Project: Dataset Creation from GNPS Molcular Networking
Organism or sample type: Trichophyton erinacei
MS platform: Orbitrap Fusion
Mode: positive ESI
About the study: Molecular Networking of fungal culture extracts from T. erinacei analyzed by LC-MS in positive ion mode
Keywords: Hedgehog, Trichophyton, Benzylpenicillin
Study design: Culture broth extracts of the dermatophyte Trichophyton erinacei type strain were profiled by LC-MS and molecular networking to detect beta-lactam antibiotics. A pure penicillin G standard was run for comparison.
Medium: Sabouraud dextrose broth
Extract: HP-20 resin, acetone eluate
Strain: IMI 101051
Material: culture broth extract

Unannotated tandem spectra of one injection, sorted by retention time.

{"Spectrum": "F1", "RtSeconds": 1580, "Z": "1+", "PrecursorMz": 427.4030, "Mz": [410.3331, 409.3221, 371.2631, 367.2301, 357.3331, 353.1841, 345.2590, 343.4261, 341.3321, 317.1940, 313.3111, 303.3281, 301.2610, 289.2371, 287.2401, 285.3300, 277.2191, 261.1980, 259.1960, 233.2231, 231.2070, 218.2340, 217.2411, 205.2620, 203.1931, 191.1811, 189.2010, 187.1151, 177.1971, 175.1380, 163.1680, 161.0730, 149.1310, 137.1030, 135.1760, 127.1371], "int": [21, 100, 16, 9, 11, 9, 38, 15, 47, 17, 8, 21, 8, 12, 19, 12, 13, 9, 19, 13, 34, 8, 34, 10, 13, 17, 8, 9, 12, 15, 28, 9, 12, 12, 13, 11]}

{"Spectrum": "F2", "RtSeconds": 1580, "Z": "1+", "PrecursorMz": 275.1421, "Mz": [149.0111, 127.1321, 85.0431], "int": [100, 16, 15]}

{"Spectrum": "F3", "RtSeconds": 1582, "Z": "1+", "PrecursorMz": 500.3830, "Mz": [483.3940, 482.3800, 481.3990, 236.1221], "int": [22, 100, 31, 12]}

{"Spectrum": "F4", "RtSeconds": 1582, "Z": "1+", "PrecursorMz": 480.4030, "Mz": [437.3811, 436.3900, 394.2751, 393.3110, 218.0990, 201.0920, 200.1151, 162.0871, 144.9991, 144.1121], "int": [33, 100, 18, 76, 8, 4, 34, 20, 5, 97]}

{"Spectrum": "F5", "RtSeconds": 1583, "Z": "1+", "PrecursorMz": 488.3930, "Mz": [471.3621, 470.4070, 236.2181], "int": [22, 100, 11]}

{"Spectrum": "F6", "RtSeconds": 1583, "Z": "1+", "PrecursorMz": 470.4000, "Mz": [427.3970, 426.3990, 411.2701, 384.2821, 383.2940, 327.2751, 218.1721, 201.0260, 200.0591, 162.1281, 145.0681, 144.1371], "int": [24, 58, 3, 17, 56, 3, 5, 2, 31, 11, 8, 100]}

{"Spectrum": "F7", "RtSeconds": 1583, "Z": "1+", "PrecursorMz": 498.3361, "Mz": [481.3351, 480.3331, 236.1190], "int": [23, 100, 11]}

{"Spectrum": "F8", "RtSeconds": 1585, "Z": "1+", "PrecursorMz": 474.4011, "Mz": [457.3310, 456.3811, 236.1701], "int": [25, 100, 14]}

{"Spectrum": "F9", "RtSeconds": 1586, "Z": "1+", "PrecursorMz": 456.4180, "Mz": [413.3550, 412.3651, 397.3240, 370.2961, 369.3111, 218.1520, 201.1051, 200.1141, 162.0901, 145.0921, 144.0871], "int": [15, 60, 2, 13, 57, 5, 2, 27, 12, 5, 100]}

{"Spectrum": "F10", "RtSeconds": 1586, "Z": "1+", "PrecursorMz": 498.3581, "Mz": [481.3130, 480.3361, 236.0421], "int": [18, 100, 12]}

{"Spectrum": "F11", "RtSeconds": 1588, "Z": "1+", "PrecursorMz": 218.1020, "Mz": [200.0530, 191.0711, 190.1220, 189.0381, 177.0481, 176.1021, 175.1411, 173.1611, 172.0851, 166.0080, 164.1261, 163.0291, 162.1141, 161.0791, 159.9860, 159.0711, 157.1431, 148.0750, 147.1381, 145.0800, 144.1011, 138.1020, 136.1471, 133.9491, 132.9510], "int": [20, 11, 66, 6, 8, 5, 6, 15, 100, 4, 15, 4, 16, 7, 3, 4, 2, 3, 10, 3, 18, 13, 11, 7, 2]}

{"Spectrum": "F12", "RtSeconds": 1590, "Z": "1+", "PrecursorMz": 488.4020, "Mz": [472.1701, 471.3480, 470.3430, 236.1221], "int": [2, 22, 100, 12]}

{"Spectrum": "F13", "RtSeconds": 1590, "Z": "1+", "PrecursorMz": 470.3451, "Mz": [427.3621, 426.3881, 411.5061, 385.0320, 384.2801, 383.2731, 367.2461, 218.1391, 200.1031, 162.1411, 145.0511, 144.0961], "int": [32, 81, 3, 3, 28, 60, 4, 4, 36, 12, 11, 100]}

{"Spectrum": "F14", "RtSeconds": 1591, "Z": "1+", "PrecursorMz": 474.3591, "Mz": [457.3521, 456.3511, 236.1791], "int": [27, 100, 14]}

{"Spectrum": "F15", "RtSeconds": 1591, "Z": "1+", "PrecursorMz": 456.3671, "Mz": [413.4380, 412.4041, 370.2431, 369.2801, 218.1581, 201.0251, 200.0651, 162.0871, 145.1491, 144.1501], "int": [13, 54, 14, 53, 5, 2, 28, 9, 8, 100]}

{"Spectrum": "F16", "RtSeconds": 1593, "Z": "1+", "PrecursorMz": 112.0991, "Mz": [85.0301, 83.0770, 71.0391, 69.0001, 57.9750], "int": [100, 11, 16, 3, 7]}

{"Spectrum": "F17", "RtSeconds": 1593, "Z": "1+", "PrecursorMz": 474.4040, "Mz": [457.3440, 456.3600, 236.1921], "int": [16, 100, 13]}

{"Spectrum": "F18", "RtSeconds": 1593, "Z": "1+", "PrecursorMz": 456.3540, "Mz": [413.3371, 412.3931, 397.2751, 370.1721, 369.2820, 218.1281, 200.1701, 162.1170, 145.1041, 144.0721], "int": [8, 58, 2, 8, 54, 2, 25, 11, 3, 100]}

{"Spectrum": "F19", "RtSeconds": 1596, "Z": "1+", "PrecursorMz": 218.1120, "Mz": [201.1271, 200.0571, 199.1400, 191.0161, 190.0651, 189.0401, 177.1031, 176.0480, 175.1820, 173.0991, 172.0631, 166.0721, 164.0701, 162.1021, 161.1530, 160.0801, 159.0891, 149.9890, 149.0720, 148.0211, 147.0111, 145.1290, 144.0381, 138.0611, 136.0560], "int": [5, 19, 4, 9, 53, 6, 8, 2, 4, 13, 100, 5, 6, 15, 5, 3, 3, 2, 3, 4, 7, 2, 10, 9, 6]}

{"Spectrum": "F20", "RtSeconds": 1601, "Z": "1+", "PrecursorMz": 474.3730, "Mz": [457.3730, 456.3990, 236.1501], "int": [29, 100, 14]}

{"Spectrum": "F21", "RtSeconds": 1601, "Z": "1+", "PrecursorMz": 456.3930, "Mz": [413.3631, 412.3611, 397.2821, 370.2281, 369.2951, 218.1531, 200.1431, 162.0261, 145.0281, 144.0971], "int": [23, 59, 3, 12, 74, 4, 34, 14, 10, 100]}

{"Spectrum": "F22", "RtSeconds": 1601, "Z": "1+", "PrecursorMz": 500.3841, "Mz": [483.4011, 482.3791, 481.3641, 236.9971, 236.1571], "int": [31, 100, 4, 2, 14]}

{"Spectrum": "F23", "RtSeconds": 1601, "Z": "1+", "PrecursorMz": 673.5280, "Mz": [419.1891, 418.2610, 417.2590, 415.3651, 396.2090, 395.2901, 392.1590, 391.2440, 369.2870], "int": [3, 25, 100, 2, 4, 12, 13, 50, 9]}

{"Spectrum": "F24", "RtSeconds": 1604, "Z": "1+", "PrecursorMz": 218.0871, "Mz": [200.9631, 200.0890, 191.1811, 190.1490, 177.0720, 175.9861, 175.1050, 173.0991, 172.1071, 165.9960, 164.1101, 163.2111, 162.1391, 161.0351, 160.0310, 158.9840, 155.9371, 148.8771, 147.0160, 144.9811, 144.0421, 138.1411, 136.0461, 134.0911], "int": [5, 22, 8, 51, 5, 3, 5, 16, 100, 5, 9, 4, 14, 5, 4, 4, 4, 2, 5, 3, 14, 3, 8, 5]}

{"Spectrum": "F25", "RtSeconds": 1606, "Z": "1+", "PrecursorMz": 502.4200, "Mz": [485.4560, 484.4171, 483.4030, 236.1381], "int": [27, 100, 15, 11]}

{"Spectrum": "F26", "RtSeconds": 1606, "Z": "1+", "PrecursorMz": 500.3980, "Mz": [483.3480, 482.3690, 481.3940, 237.1471, 236.1821], "int": [27, 100, 25, 3, 11]}

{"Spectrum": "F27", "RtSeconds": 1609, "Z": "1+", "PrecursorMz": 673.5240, "Mz": [673.5190, 418.3011, 417.2770, 416.2740, 396.2641, 395.2511, 392.3361, 391.2950, 370.0920, 369.2980], "int": [8, 28, 100, 2, 5, 14, 11, 45, 3, 6]}

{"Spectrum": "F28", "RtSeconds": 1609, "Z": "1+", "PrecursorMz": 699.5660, "Mz": [420.3481, 419.3240, 417.2541, 416.2410, 415.2700, 397.3470, 393.3210], "int": [10, 54, 6, 26, 100, 9, 11]}

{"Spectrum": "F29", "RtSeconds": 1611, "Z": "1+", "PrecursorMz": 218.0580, "Mz": [201.0501, 200.0551, 191.1610, 190.1641, 188.9970, 188.0071, 177.0211, 176.1170, 175.1480, 173.1481, 172.1181, 165.9660, 164.0371, 163.0400, 162.0500, 161.0701, 159.9250, 159.0430, 156.1311, 147.9271, 147.0111, 144.0330, 138.0770, 136.9861, 136.1771, 134.0361, 133.0861, 123.0181, 108.0640], "int": [8, 15, 6, 58, 10, 2, 8, 3, 4, 14, 100, 9, 7, 3, 20, 3, 3, 2, 2, 3, 4, 18, 6, 2, 5, 2, 3, 2, 2]}

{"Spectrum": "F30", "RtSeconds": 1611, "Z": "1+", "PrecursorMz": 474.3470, "Mz": [457.3670, 456.3461, 236.1301], "int": [28, 100, 14]}

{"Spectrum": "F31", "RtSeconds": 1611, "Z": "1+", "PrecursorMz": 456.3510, "Mz": [413.3800, 412.3671, 370.3101, 369.3311, 239.1320, 218.0830, 201.0091, 200.1021, 162.1271, 145.0611, 144.1191], "int": [20, 62, 16, 57, 3, 5, 2, 29, 14, 6, 100]}

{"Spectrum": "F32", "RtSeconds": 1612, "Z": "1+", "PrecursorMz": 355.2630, "Mz": [201.0741, 156.0990, 155.1471, 137.1801, 128.0671, 127.1671, 109.0431], "int": [3, 2, 100, 16, 4, 81, 12]}

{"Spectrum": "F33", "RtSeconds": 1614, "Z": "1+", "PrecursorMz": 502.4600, "Mz": [485.3210, 484.4490, 483.7821, 236.1791], "int": [19, 100, 3, 13]}

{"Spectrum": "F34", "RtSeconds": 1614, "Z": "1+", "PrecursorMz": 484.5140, "Mz": [441.3860, 440.4250, 425.3381, 398.3390, 397.3320, 218.1320, 201.0871, 200.1071, 162.0600, 145.0350, 144.0901], "int": [20, 96, 4, 16, 79, 6, 3, 39, 14, 6, 100]}

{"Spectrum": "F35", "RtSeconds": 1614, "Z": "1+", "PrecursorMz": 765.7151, "Mz": [505.3770, 504.3970, 503.4350, 502.4790, 501.5031, 500.3920, 499.4030, 498.4041, 486.4460, 485.4140, 484.4380, 483.4460, 482.4180, 481.3940, 480.4040, 237.2081, 236.1941], "int": [2, 37, 100, 54, 5, 14, 32, 17, 18, 53, 29, 3, 11, 30, 16, 4, 11]}

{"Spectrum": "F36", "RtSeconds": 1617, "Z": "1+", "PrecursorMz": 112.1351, "Mz": [85.0821, 83.1081, 71.0861, 69.0921, 57.9601], "int": [100, 11, 18, 2, 6]}

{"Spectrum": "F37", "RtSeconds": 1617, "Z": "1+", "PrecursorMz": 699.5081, "Mz": [699.5071, 420.2231, 419.2830, 418.4051, 417.3871, 416.2640, 415.2581, 397.2650, 393.2711], "int": [12, 11, 55, 2, 6, 23, 100, 9, 11]}

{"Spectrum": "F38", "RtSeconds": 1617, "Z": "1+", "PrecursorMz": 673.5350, "Mz": [419.1801, 418.2610, 417.3380, 416.1431, 396.3501, 395.3050, 392.3120, 391.2780, 369.2480], "int": [2, 34, 100, 2, 5, 15, 10, 47, 6]}

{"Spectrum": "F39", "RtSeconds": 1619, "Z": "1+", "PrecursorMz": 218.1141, "Mz": [201.0970, 200.0870, 199.2001, 191.0521, 190.0890, 189.0521, 188.0690, 177.0670, 176.0151, 173.0501, 172.0910, 171.1191, 165.9100, 164.0410, 162.0800, 161.1551, 149.9610, 148.0600, 147.0521, 145.0021, 144.0511, 138.0501, 136.1030, 134.0510], "int": [7, 17, 2, 12, 54, 7, 3, 7, 4, 15, 100, 3, 5, 4, 11, 5, 3, 3, 4, 4, 17, 6, 7, 4]}

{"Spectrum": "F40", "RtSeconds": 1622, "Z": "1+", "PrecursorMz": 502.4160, "Mz": [485.3670, 484.3840, 483.5041, 236.1321], "int": [19, 100, 2, 11]}
